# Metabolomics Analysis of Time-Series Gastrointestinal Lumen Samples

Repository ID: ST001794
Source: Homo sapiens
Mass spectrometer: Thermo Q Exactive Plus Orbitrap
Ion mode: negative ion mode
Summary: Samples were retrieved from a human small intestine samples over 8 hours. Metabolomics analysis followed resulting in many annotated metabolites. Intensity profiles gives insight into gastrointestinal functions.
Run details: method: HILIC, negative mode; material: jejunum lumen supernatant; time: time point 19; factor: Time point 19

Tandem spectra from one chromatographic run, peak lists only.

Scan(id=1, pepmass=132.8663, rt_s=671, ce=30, mz=np.array([75.4750,132.8663]), i=np.array([1,100]))

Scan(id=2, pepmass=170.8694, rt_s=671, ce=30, mz=np.array([126.8794]), i=np.array([100]))

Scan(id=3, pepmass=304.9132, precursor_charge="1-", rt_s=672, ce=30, mz=np.array([146.9597,174.9547,199.2239,304.9165]), i=np.array([49,100,5,2]))

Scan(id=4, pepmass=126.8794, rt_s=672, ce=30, mz=np.array([50.6241,61.0592,61.2698,70.6850,74.4750,84.3827,126.8795]), i=np.array([4,3,3,4,3,4,100]))

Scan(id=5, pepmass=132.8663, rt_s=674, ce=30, mz=np.array([55.1868,72.4709,90.3100,98.4872,121.6967,132.8663]), i=np.array([1,1,1,1,1,100]))

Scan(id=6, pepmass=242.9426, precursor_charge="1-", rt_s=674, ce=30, mz=np.array([102.1187,104.7053,146.9599,150.3939,151.2785,174.9547]), i=np.array([3,3,57,3,3,100]))

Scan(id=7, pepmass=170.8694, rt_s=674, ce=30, mz=np.array([126.8795]), i=np.array([100]))

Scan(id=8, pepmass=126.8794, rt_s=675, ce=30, mz=np.array([58.1024,69.2578,78.0987,126.8795]), i=np.array([4,4,4,100]))

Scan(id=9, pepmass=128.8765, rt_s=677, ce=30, mz=np.array([73.9101,84.9837,117.9632,128.8766]), i=np.array([7,16,9,100]))

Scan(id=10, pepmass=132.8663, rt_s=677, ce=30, mz=np.array([61.4608,62.6404,73.2912,111.3984,132.8663]), i=np.array([1,1,1,1,100]))

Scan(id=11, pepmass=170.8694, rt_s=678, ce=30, mz=np.array([126.8795]), i=np.array([100]))

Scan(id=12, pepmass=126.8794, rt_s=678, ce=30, mz=np.array([54.0490,97.6547,126.8793]), i=np.array([5,5,100]))
